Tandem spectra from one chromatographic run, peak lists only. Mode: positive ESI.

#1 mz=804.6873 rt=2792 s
#1 415.000  10
#2 488.998  24
#3 548.234  18
#4 663.315  17
#5 741.668  13
#6 743.865  10
#7 758.261  100
#8 770.810  17
#9 785.883  18
#10 786.458  44

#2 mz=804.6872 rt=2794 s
#1 280.830  24
#2 488.905  40
#3 524.226  38
#4 548.737  40
#5 562.309  33
#6 663.241  26
#7 758.409  100
#8 770.691  54
#9 786.491  68
#10 787.081  52

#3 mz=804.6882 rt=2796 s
#1 273.127  21
#2 488.888  20
#3 548.849  42
#4 652.840  40
#5 696.066  22
#6 758.411  29
#7 770.608  39
#8 783.775  41
#9 786.138  36
#10 786.704  100

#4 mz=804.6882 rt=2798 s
#1 414.951  43
#2 461.086  21
#3 488.735  65
#4 524.084  20
#5 593.213  19
#6 619.062  29
#7 769.278  20
#8 770.450  100
#9 786.203  99
#10 786.887  83

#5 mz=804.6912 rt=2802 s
#1 488.732  22
#2 548.317  16
#3 568.202  9
#4 697.663  8
#5 741.108  13
#6 759.235  13
#7 786.397  100
#8 787.348  29
#9 790.025  8
#10 795.536  7

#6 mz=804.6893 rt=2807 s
#1 414.837  29
#2 488.774  100
#3 604.283  25
#4 687.626  22
#5 689.601  22
#6 757.880  32
#7 758.443  17
#8 770.422  31
#9 786.342  96
#10 786.887  46

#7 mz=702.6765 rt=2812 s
#1 548.467  19
#2 561.913  25
#3 568.439  57
#4 584.287  31
#5 655.892  39
#6 667.046  22
#7 683.586  19
#8 684.208  100
#9 685.037  43
#10 693.327  34

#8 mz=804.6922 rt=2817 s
#1 355.156  24
#2 414.740  31
#3 524.009  32
#4 696.561  24
#5 757.636  41
#6 770.840  58
#7 783.872  28
#8 786.289  100
#9 786.924  93
#10 794.865  28

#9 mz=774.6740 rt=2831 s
#1 369.878  18
#2 448.171  100
#3 533.957  16
#4 606.107  19
#5 617.625  23
#6 706.966  17
#7 727.534  24
#8 756.425  52
#9 757.104  35
#10 757.622  27

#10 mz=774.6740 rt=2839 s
#1 279.192  24
#2 448.121  100
#3 491.590  29
#4 691.281  28
#5 705.865  20
#6 712.370  19
#7 742.236  31
#8 744.202  19
#9 756.129  47
#10 757.123  27

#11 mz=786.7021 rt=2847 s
#1 551.213  11
#2 562.080  15
#3 627.219  14
#4 656.442  14
#5 698.681  29
#6 749.389  11
#7 750.882  14
#8 762.782  16
#9 768.465  100
#10 769.457  15

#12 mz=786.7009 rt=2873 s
#1 448.419  41
#2 643.793  30
#3 657.621  16
#4 688.151  50
#5 714.451  22
#6 718.874  18
#7 767.569  70
#8 768.444  57
#9 769.074  100
#10 776.779  36

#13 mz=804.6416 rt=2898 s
#1 354.651  13
#2 488.858  40
#3 548.846  44
#4 663.256  69
#5 736.956  15
#6 758.273  100
#7 770.235  26
#8 776.043  12
#9 786.341  99
#10 787.131  15

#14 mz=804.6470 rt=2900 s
#1 408.904  8
#2 476.079  7
#3 488.900  13
#4 548.556  15
#5 663.287  100
#6 663.837  28
#7 758.193  66
#8 770.360  9
#9 785.880  26
#10 786.546  31

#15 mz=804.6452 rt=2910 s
#1 488.704  4
#2 606.041  3
#3 663.378  100
#4 675.287  2
#5 689.988  4
#6 697.587  6
#7 758.375  59
#8 772.951  3
#9 786.141  27
#10 786.847  6

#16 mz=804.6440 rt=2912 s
#1 415.042  4
#2 432.222  7
#3 488.818  5
#4 548.750  10
#5 663.333  100
#6 705.365  5
#7 758.292  48
#8 770.727  9
#9 785.876  10
#10 786.638  17

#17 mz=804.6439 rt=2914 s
#1 488.671  3
#2 548.765  5
#3 656.694  4
#4 662.518  4
#5 663.361  100
#6 683.050  9
#7 758.367  38
#8 770.502  4
#9 786.400  24
#10 787.031  3

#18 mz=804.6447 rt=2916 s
#1 354.993  5
#2 414.820  3
#3 548.775  13
#4 663.319  100
#5 663.852  5
#6 726.248  4
#7 736.924  4
#8 758.255  57
#9 770.748  8
#10 786.411  50

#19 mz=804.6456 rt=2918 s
#1 639.790  3
#2 663.333  100
#3 682.165  4
#4 687.654  5
#5 758.221  66
#6 770.033  6
#7 770.779  8
#8 785.585  4
#9 786.293  22
#10 786.890  7

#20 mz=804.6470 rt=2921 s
#1 432.479  6
#2 488.877  5
#3 548.740  9
#4 662.966  19
#5 663.500  100
#6 758.165  41
#7 758.764  16
#8 770.488  18
#9 785.918  11
#10 786.696  33

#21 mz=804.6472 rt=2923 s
#1 488.717  8
#2 489.243  3
#3 663.377  100
#4 687.202  5
#5 701.108  2
#6 758.268  57
#7 770.826  11
#8 786.507  31
#9 787.154  4
#10 794.780  4

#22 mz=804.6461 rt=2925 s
#1 414.698  10
#2 488.800  12
#3 524.333  5
#4 548.816  17
#5 606.878  4
#6 631.440  5
#7 662.876  14
#8 663.404  100
#9 758.360  57
#10 786.415  20

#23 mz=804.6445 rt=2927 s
#1 488.730  16
#2 534.155  6
#3 548.676  13
#4 602.333  6
#5 663.348  100
#6 758.239  63
#7 760.788  5
#8 785.605  10
#9 786.147  27
#10 786.707  39

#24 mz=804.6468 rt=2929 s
#1 415.029  7
#2 488.875  6
#3 524.199  10
#4 663.358  100
#5 671.298  4
#6 758.243  58
#7 770.636  13
#8 776.782  4
#9 785.948  5
#10 787.125  4

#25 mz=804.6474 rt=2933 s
#1 548.916  10
#2 645.246  8
#3 662.719  14
#4 663.475  100
#5 734.424  8
#6 744.284  4
#7 758.343  59
#8 770.560  29
#9 785.829  17
#10 786.581  26

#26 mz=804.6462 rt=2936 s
#1 400.988  6
#2 414.734  8
#3 461.107  8
#4 488.927  8
#5 548.904  9
#6 663.259  100
#7 758.108  16
#8 780.281  5
#9 786.306  28
#10 786.813  19

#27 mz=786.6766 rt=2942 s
#1 448.270  54
#2 460.375  17
#3 504.205  24
#4 517.217  22
#5 601.114  17
#6 687.829  100
#7 733.871  19
#8 744.642  40
#9 768.273  48
#10 769.153  34

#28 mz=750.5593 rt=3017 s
#1 584.240  100
#2 607.210  33
#3 651.415  18
#4 690.558  17
#5 696.670  19
#6 703.715  90
#7 704.378  26
#8 705.299  21
#9 715.195  16
#10 732.330  43

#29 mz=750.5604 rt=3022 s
#1 450.176  13
#2 494.456  16
#3 584.023  12
#4 597.123  11
#5 690.790  11
#6 704.125  100
#7 705.363  21
#8 708.813  21
#9 715.459  11
#10 732.125  43

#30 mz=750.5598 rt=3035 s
#1 449.839  35
#2 524.784  49
#3 584.167  69
#4 586.592  38
#5 663.174  68
#6 667.409  31
#7 668.652  29
#8 703.632  71
#9 704.424  100
#10 718.264  36

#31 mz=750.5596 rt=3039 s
#1 225.092  22
#2 568.354  24
#3 577.173  22
#4 584.015  96
#5 646.324  22
#6 663.197  35
#7 664.883  35
#8 682.776  20
#9 703.858  100
#10 739.850  37

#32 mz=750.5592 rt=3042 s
#1 562.168  21
#2 568.633  26
#3 584.166  100
#4 584.898  31
#5 596.633  21
#6 607.452  23
#7 615.109  59
#8 703.783  69
#9 708.745  23
#10 732.508  80

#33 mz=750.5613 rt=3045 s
#1 448.284  12
#2 450.698  18
#3 623.787  11
#4 641.301  11
#5 651.288  15
#6 663.197  14
#7 687.363  15
#8 704.152  100
#9 705.090  20
#10 732.388  70

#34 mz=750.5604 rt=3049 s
#1 390.035  60
#2 432.715  35
#3 562.158  54
#4 584.300  43
#5 633.163  37
#6 638.632  33
#7 703.817  89
#8 719.442  41
#9 731.987  35
#10 732.540  100

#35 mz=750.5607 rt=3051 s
#1 401.203  19
#2 416.868  19
#3 562.235  30
#4 584.042  100
#5 628.891  14
#6 662.040  18
#7 704.136  73
#8 704.832  61
#9 715.622  15
#10 732.085  60

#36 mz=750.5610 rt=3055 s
#1 266.879  15
#2 341.002  31
#3 359.212  15
#4 574.255  19
#5 584.325  54
#6 635.619  14
#7 703.923  100
#8 704.752  28
#9 732.169  21
#10 732.831  17

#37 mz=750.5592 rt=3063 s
#1 431.783  17
#2 512.785  21
#3 584.111  31
#4 649.069  37
#5 682.052  35
#6 687.035  22
#7 693.116  16
#8 704.062  100
#9 717.004  23
#10 732.375  21

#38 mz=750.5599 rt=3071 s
#1 584.151  47
#2 614.043  15
#3 660.189  18
#4 687.547  13
#5 703.951  100
#6 714.565  21
#7 730.126  18
#8 732.305  57
#9 733.126  13
#10 740.970  60

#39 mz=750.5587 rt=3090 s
#1 343.323  28
#2 524.199  16
#3 560.085  17
#4 562.085  43
#5 584.075  35
#6 607.262  18
#7 623.299  12
#8 703.923  100
#9 705.233  23
#10 731.147  16

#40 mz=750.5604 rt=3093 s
#1 584.134  34
#2 597.123  12
#3 669.119  12
#4 704.260  14
#5 705.121  13
#6 713.621  17
#7 714.595  19
#8 715.379  32
#9 732.031  100
#10 732.564  28

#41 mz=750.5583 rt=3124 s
#1 339.114  13
#2 390.206  30
#3 446.086  13
#4 524.543  13
#5 562.281  15
#6 583.967  26
#7 643.907  13
#8 691.969  22
#9 704.015  100
#10 732.820  31

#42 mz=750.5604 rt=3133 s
#1 584.166  55
#2 650.932  25
#3 662.699  31
#4 663.344  36
#5 683.623  23
#6 703.955  100
#7 705.714  33
#8 721.404  24
#9 732.231  67
#10 733.548  34

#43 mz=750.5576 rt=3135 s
#1 331.212  23
#2 583.958  31
#3 662.950  18
#4 665.962  27
#5 675.909  37
#6 682.030  20
#7 704.027  76
#8 704.606  37
#9 705.339  22
#10 732.081  100

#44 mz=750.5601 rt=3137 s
#1 334.915  14
#2 384.214  14
#3 446.464  16
#4 583.944  100
#5 630.213  17
#6 689.538  25
#7 703.898  89
#8 713.919  75
#9 722.865  26
#10 732.591  35

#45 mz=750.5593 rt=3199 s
#1 381.209  18
#2 471.956  17
#3 584.030  88
#4 609.108  20
#5 678.949  20
#6 699.878  33
#7 703.958  79
#8 730.066  23
#9 731.244  36
#10 732.717  100

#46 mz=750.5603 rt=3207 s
#1 430.736  32
#2 478.176  40
#3 576.408  64
#4 584.253  88
#5 635.752  32
#6 687.396  54
#7 703.993  100
#8 727.676  31
#9 731.439  55
#10 732.487  73

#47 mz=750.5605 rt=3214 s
#1 285.239  27
#2 390.140  36
#3 524.320  14
#4 584.104  43
#5 600.336  21
#6 616.976  20
#7 704.076  100
#8 705.027  31
#9 728.000  22
#10 732.332  23

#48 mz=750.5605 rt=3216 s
#1 363.317  21
#2 549.119  14
#3 562.139  61
#4 573.861  20
#5 584.235  23
#6 682.950  15
#7 704.124  100
#8 704.958  23
#9 732.357  18
#10 732.870  37

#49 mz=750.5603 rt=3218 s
#1 390.202  43
#2 430.459  24
#3 523.512  27
#4 584.283  53
#5 591.170  28
#6 663.033  33
#7 704.036  81
#8 705.124  35
#9 731.275  23
#10 732.516  100

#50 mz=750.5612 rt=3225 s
#1 399.120  28
#2 584.149  100
#3 585.161  22
#4 620.235  23
#5 704.070  37
#6 705.169  35
#7 716.873  40
#8 732.418  74
#9 734.617  20
#10 741.366  16

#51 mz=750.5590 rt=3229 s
#1 245.876  19
#2 358.171  28
#3 390.094  31
#4 584.162  77
#5 663.208  41
#6 703.440  29
#7 704.098  100
#8 713.793  21
#9 732.189  57
#10 732.775  62

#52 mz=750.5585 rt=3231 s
#1 460.277  18
#2 545.867  19
#3 583.824  33
#4 619.543  18
#5 633.790  18
#6 703.692  60
#7 704.247  35
#8 705.220  21
#9 714.381  19
#10 732.494  100

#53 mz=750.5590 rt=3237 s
#1 416.778  9
#2 562.067  35
#3 584.101  38
#4 607.205  15
#5 687.535  11
#6 703.940  100
#7 730.532  9
#8 732.269  12
#9 733.153  24
#10 734.326  22

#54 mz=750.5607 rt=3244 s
#1 403.386  15
#2 568.293  15
#3 583.952  41
#4 652.218  15
#5 663.497  58
#6 704.071  100
#7 705.102  49
#8 711.042  20
#9 731.969  23
#10 732.539  19

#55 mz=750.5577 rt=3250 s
#1 362.418  23
#2 364.373  17
#3 584.179  70
#4 598.366  22
#5 638.742  24
#6 670.789  18
#7 703.927  68
#8 709.291  23
#9 712.271  54
#10 732.531  100

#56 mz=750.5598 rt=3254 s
#1 299.170  24
#2 391.032  23
#3 456.658  24
#4 584.005  100
#5 584.997  24
#6 596.367  32
#7 663.170  24
#8 682.372  35
#9 703.887  32
#10 732.399  62

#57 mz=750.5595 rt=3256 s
#1 390.152  54
#2 562.190  23
#3 584.117  38
#4 661.469  18
#5 682.949  19
#6 690.451  27
#7 703.740  23
#8 704.374  66
#9 732.414  100
#10 733.420  22

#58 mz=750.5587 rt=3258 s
#1 390.192  35
#2 397.332  25
#3 583.993  100
#4 586.995  22
#5 634.337  20
#6 687.260  23
#7 703.480  21
#8 704.094  85
#9 731.697  22
#10 733.833  28

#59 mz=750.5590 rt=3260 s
#1 520.616  27
#2 524.161  27
#3 584.008  56
#4 637.506  35
#5 643.754  25
#6 703.886  100
#7 704.983  25
#8 705.621  34
#9 732.439  57
#10 733.190  26

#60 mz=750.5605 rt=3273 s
#1 562.389  18
#2 567.905  29
#3 584.261  26
#4 601.954  16
#5 703.732  38
#6 713.697  16
#7 716.055  38
#8 732.684  100
#9 733.369  38
#10 734.195  16

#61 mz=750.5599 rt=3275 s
#1 584.064  44
#2 615.667  33
#3 632.928  32
#4 690.035  27
#5 703.679  48
#6 704.210  53
#7 705.041  38
#8 715.033  20
#9 729.702  26
#10 732.506  100

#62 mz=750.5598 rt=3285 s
#1 255.029  15
#2 361.234  24
#3 390.389  35
#4 568.205  17
#5 584.127  43
#6 686.967  19
#7 693.617  15
#8 703.973  100
#9 705.284  33
#10 732.497  74

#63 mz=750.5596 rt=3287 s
#1 390.042  27
#2 561.781  33
#3 584.122  93
#4 662.947  24
#5 704.025  76
#6 705.271  29
#7 730.935  40
#8 731.795  53
#9 732.599  100
#10 733.446  34

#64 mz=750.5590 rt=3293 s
#1 479.538  17
#2 546.196  17
#3 562.146  24
#4 584.107  67
#5 604.906  24
#6 681.532  13
#7 703.956  100
#8 705.289  16
#9 731.915  19
#10 732.626  99

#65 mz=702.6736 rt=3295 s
#1 227.284  15
#2 364.200  18
#3 414.865  23
#4 503.077  22
#5 603.171  29
#6 655.585  17
#7 665.821  44
#8 683.576  33
#9 684.468  96
#10 685.092  100

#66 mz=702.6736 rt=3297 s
#1 355.781  30
#2 389.921  17
#3 463.376  20
#4 502.919  17
#5 538.780  16
#6 566.372  34
#7 567.943  15
#8 656.411  22
#9 684.061  100
#10 684.854  68

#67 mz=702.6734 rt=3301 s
#1 270.233  23
#2 419.920  17
#3 446.827  52
#4 540.223  16
#5 546.323  44
#6 547.634  14
#7 576.285  16
#8 596.367  21
#9 656.280  18
#10 685.175  100

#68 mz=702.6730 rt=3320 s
#1 295.369  20
#2 546.614  18
#3 561.947  28
#4 568.115  19
#5 573.426  38
#6 584.264  26
#7 603.106  19
#8 655.925  100
#9 684.348  25
#10 685.139  97

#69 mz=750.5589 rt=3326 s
#1 524.330  38
#2 562.182  14
#3 584.151  27
#4 590.240  29
#5 621.415  18
#6 704.041  100
#7 713.664  20
#8 732.257  52
#9 732.818  20
#10 733.344  29

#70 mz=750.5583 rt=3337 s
#1 584.074  76
#2 636.169  20
#3 662.931  99
#4 663.530  19
#5 703.425  33
#6 704.055  57
#7 712.678  26
#8 730.758  37
#9 732.313  100
#10 733.263  23

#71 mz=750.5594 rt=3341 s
#1 403.417  21
#2 505.219  20
#3 513.239  34
#4 584.322  23
#5 603.121  18
#6 616.453  29
#7 638.643  19
#8 703.982  100
#9 731.488  21
#10 732.814  27

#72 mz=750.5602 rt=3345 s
#1 359.428  24
#2 390.377  29
#3 561.792  22
#4 584.053  100
#5 597.869  24
#6 629.294  32
#7 669.175  33
#8 703.743  53
#9 731.998  28
#10 732.520  30

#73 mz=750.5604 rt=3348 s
#1 523.281  16
#2 570.195  19
#3 584.272  37
#4 607.161  15
#5 633.195  20
#6 682.475  16
#7 700.868  24
#8 703.953  100
#9 732.216  31
#10 733.147  18

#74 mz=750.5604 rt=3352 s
#1 419.414  24
#2 449.140  30
#3 579.549  16
#4 584.040  77
#5 633.130  36
#6 677.441  20
#7 686.756  23
#8 700.704  15
#9 703.985  100
#10 730.113  14

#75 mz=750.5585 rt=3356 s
#1 390.242  42
#2 562.170  23
#3 584.206  100
#4 584.986  42
#5 663.202  25
#6 665.929  55
#7 703.667  31
#8 704.287  26
#9 731.756  58
#10 732.798  26

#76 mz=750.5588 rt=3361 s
#1 443.148  27
#2 583.953  100
#3 586.336  35
#4 614.114  25
#5 643.992  36
#6 697.139  24
#7 703.895  97
#8 705.028  29
#9 732.235  59
#10 739.837  32

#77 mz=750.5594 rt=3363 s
#1 524.153  32
#2 568.331  19
#3 569.154  24
#4 583.964  29
#5 632.945  34
#6 703.218  13
#7 704.089  100
#8 705.258  17
#9 730.790  14
#10 732.397  44

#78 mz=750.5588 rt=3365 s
#1 390.365  18
#2 491.288  22
#3 518.171  34
#4 583.868  18
#5 633.690  16
#6 665.540  22
#7 703.885  90
#8 707.746  32
#9 732.047  26
#10 732.737  100

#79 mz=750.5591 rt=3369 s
#1 621.494  21
#2 645.538  23
#3 651.213  20
#4 669.526  16
#5 702.776  15
#6 703.813  95
#7 705.313  85
#8 732.263  62
#9 733.039  100
#10 738.449  29

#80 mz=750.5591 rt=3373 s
#1 584.083  44
#2 624.330  36
#3 628.724  32
#4 638.614  25
#5 703.625  100
#6 704.167  34
#7 706.178  30
#8 715.035  22
#9 732.558  71
#10 733.318  29

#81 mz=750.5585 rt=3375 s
#1 383.281  31
#2 504.869  18
#3 584.121  100
#4 643.828  42
#5 651.278  48
#6 663.272  40
#7 682.664  19
#8 691.164  20
#9 729.454  33
#10 732.516  25

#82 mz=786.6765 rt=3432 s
#1 318.961  15
#2 369.207  100
#3 471.237  22
#4 589.535  14
#5 669.134  12
#6 688.087  22
#7 739.895  24
#8 768.776  54
#9 769.371  13
#10 775.894  38

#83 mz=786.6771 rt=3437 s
#1 369.118  100
#2 504.034  20
#3 571.453  11
#4 705.012  13
#5 721.719  10
#6 739.524  11
#7 740.176  22
#8 741.326  18
#9 756.952  11
#10 769.104  25

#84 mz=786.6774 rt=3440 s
#1 369.267  100
#2 530.244  28
#3 561.148  31
#4 687.705  65
#5 733.208  22
#6 738.655  33
#7 768.039  22
#8 769.423  42
#9 770.669  28
#10 777.448  20

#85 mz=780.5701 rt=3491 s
#1 418.136  16
#2 509.370  25
#3 562.176  22
#4 620.175  24
#5 639.716  15
#6 651.340  15
#7 733.933  22
#8 743.640  31
#9 744.228  22
#10 762.635  100

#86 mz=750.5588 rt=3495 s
#1 451.232  19
#2 494.479  26
#3 522.446  36
#4 584.083  38
#5 651.156  25
#6 663.151  17
#7 704.208  44
#8 705.282  42
#9 732.466  100
#10 733.221  26

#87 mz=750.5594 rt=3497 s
#1 494.174  37
#2 522.432  24
#3 584.197  13
#4 651.391  15
#5 703.769  30
#6 704.413  31
#7 715.086  13
#8 732.613  100
#9 733.387  27
#10 734.204  15

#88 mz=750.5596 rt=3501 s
#1 494.456  24
#2 522.500  45
#3 578.328  20
#4 584.188  77
#5 633.090  21
#6 643.814  15
#7 703.855  100
#8 714.580  17
#9 732.520  84
#10 733.545  16

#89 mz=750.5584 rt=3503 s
#1 390.073  84
#2 494.496  85
#3 523.891  34
#4 584.314  83
#5 662.894  26
#6 703.909  92
#7 704.979  36
#8 732.146  100
#9 732.835  61
#10 740.869  40

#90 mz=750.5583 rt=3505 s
#1 390.211  14
#2 522.313  20
#3 524.242  41
#4 584.198  38
#5 669.510  15
#6 691.800  10
#7 703.964  51
#8 715.431  13
#9 729.993  11
#10 732.524  100

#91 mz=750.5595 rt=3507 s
#1 494.453  17
#2 523.935  20
#3 562.158  24
#4 584.062  54
#5 663.448  29
#6 703.841  100
#7 706.381  26
#8 731.736  21
#9 732.407  57
#10 733.027  43

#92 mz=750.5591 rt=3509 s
#1 359.030  21
#2 390.190  26
#3 449.064  21
#4 562.305  23
#5 584.203  100
#6 703.972  61
#7 704.961  34
#8 709.025  47
#9 732.428  41
#10 733.286  19

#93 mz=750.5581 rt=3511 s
#1 584.184  35
#2 585.097  22
#3 615.118  28
#4 643.656  37
#5 655.167  24
#6 692.162  23
#7 703.421  32
#8 703.960  100
#9 715.589  28
#10 733.260  28

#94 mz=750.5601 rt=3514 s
#1 286.711  16
#2 504.912  19
#3 555.532  16
#4 563.791  15
#5 584.112  70
#6 663.328  19
#7 703.756  41
#8 714.100  27
#9 732.101  100
#10 732.613  17

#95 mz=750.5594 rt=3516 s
#1 583.932  54
#2 600.282  35
#3 640.582  42
#4 673.379  25
#5 681.982  36
#6 687.379  27
#7 703.933  100
#8 711.630  22
#9 731.115  22
#10 732.313  60

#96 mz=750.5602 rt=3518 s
#1 385.464  21
#2 584.019  100
#3 633.283  24
#4 634.864  19
#5 673.047  19
#6 689.930  46
#7 697.582  29
#8 703.726  36
#9 714.924  36
#10 732.867  56

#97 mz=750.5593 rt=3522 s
#1 360.036  19
#2 584.254  100
#3 638.447  20
#4 650.362  21
#5 689.631  19
#6 704.041  60
#7 705.505  19
#8 709.863  18
#9 732.279  89
#10 733.221  73

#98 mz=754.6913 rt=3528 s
#1 481.366  23
#2 495.268  98
#3 509.305  100
#4 523.237  33
#5 537.424  21
#6 546.034  21
#7 589.901  10
#8 695.171  9
#9 736.900  24
#10 737.489  10

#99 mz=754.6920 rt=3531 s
#1 481.310  60
#2 495.362  39
#3 509.326  100
#4 523.287  41
#5 537.373  14
#6 539.790  11
#7 613.167  13
#8 695.314  20
#9 712.074  13
#10 736.547  13

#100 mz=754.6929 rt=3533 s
#1 481.185  65
#2 495.226  77
#3 509.312  100
#4 514.425  14
#5 523.303  59
#6 592.160  14
#7 686.864  11
#8 696.351  11
#9 736.330  27
#10 738.583  13

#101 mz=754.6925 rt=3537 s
#1 481.068  37
#2 495.277  44
#3 509.191  100
#4 523.280  35
#5 537.337  31
#6 574.660  11
#7 655.163  10
#8 686.079  18
#9 691.131  16
#10 737.252  35

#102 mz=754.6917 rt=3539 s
#1 260.011  15
#2 481.336  64
#3 495.349  38
#4 509.292  100
#5 523.262  75
#6 537.474  39
#7 615.667  11
#8 695.062  21
#9 707.429  23
#10 736.352  32

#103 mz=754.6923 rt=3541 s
#1 392.155  20
#2 481.242  97
#3 495.274  90
#4 509.155  100
#5 523.507  19
#6 537.398  49
#7 577.371  12
#8 580.372  12
#9 707.824  31
#10 736.883  19

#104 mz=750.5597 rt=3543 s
#1 257.211  17
#2 381.469  19
#3 535.206  23
#4 542.087  28
#5 554.963  17
#6 584.063  100
#7 651.424  25
#8 691.089  25
#9 704.195  79
#10 732.645  31

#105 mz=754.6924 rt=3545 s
#1 283.151  16
#2 481.369  92
#3 495.313  65
#4 509.227  89
#5 523.163  72
#6 526.532  16
#7 537.279  100
#8 707.754  20
#9 736.593  29
#10 737.313  23

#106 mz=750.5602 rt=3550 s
#1 492.598  20
#2 493.787  15
#3 562.308  29
#4 584.053  55
#5 663.301  21
#6 703.888  100
#7 705.243  15
#8 731.892  67
#9 732.784  38
#10 733.333  20

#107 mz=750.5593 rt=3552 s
#1 446.968  21
#2 579.083  21
#3 584.156  68
#4 629.424  26
#5 703.947  100
#6 707.330  24
#7 723.109  22
#8 732.256  56
#9 732.763  40
#10 738.159  25

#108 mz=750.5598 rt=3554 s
#1 431.792  16
#2 503.472  16
#3 583.977  53
#4 647.224  17
#5 683.715  19
#6 692.781  19
#7 703.995  100
#8 715.923  31
#9 732.027  23
#10 732.826  65

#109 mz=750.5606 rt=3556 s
#1 524.160  54
#2 595.124  25
#3 598.584  27
#4 651.170  22
#5 692.412  26
#6 702.323  30
#7 703.944  94
#8 731.859  38
#9 732.384  100
#10 733.021  27

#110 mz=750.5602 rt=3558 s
#1 405.006  29
#2 562.044  25
#3 584.005  44
#4 605.296  27
#5 632.919  27
#6 663.452  52
#7 703.553  78
#8 704.061  45
#9 729.799  29
#10 732.800  100

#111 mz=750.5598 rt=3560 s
#1 357.245  22
#2 584.048  52
#3 597.301  25
#4 652.610  22
#5 703.072  24
#6 703.644  64
#7 704.198  31
#8 719.946  26
#9 732.374  100
#10 733.106  96

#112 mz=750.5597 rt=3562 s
#1 400.005  24
#2 431.869  22
#3 492.868  27
#4 494.182  26
#5 584.063  100
#6 630.280  21
#7 703.844  86
#8 707.295  28
#9 732.183  35
#10 733.818  36

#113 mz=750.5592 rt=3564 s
#1 453.306  19
#2 524.248  31
#3 575.088  22
#4 584.040  64
#5 650.448  21
#6 681.784  20
#7 703.895  100
#8 711.620  21
#9 729.675  31
#10 732.253  24

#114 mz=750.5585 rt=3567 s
#1 361.212  21
#2 390.436  54
#3 578.869  27
#4 584.057  59
#5 621.279  38
#6 630.281  22
#7 653.964  23
#8 731.115  20
#9 731.981  35
#10 732.571  100

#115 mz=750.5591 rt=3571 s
#1 254.967  15
#2 381.036  13
#3 579.001  27
#4 584.035  44
#5 598.702  12
#6 663.367  12
#7 687.069  44
#8 704.087  100
#9 732.124  29
#10 732.793  62

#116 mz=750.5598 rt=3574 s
#1 453.127  19
#2 524.229  30
#3 568.962  18
#4 584.142  42
#5 620.774  29
#6 633.038  17
#7 703.867  100
#8 705.495  23
#9 729.888  39
#10 732.579  48

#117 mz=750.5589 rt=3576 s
#1 310.953  19
#2 568.320  33
#3 575.220  22
#4 584.083  56
#5 607.285  22
#6 629.872  21
#7 651.504  30
#8 663.112  58
#9 703.983  100
#10 712.875  37

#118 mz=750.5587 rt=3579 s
#1 554.909  27
#2 584.378  41
#3 665.073  24
#4 703.615  100
#5 704.250  30
#6 705.292  40
#7 710.779  27
#8 731.776  30
#9 732.513  50
#10 733.065  39

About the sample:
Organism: Homo sapiens
Preparation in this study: Lipid extraction from cultured fibroblasts; lipidomics by LC-MS.
Treatment: mock infection
Genotype: PEX3 knockdown
Material: fibroblast cells
Study: MetaboLights MTBLS652 - GNPS Infection-Induced Peroxisome Biogenesis Is a Metabolic Strategy for Herpesvirus Replication
Keywords: GNPS Metabolomics MetaboLights
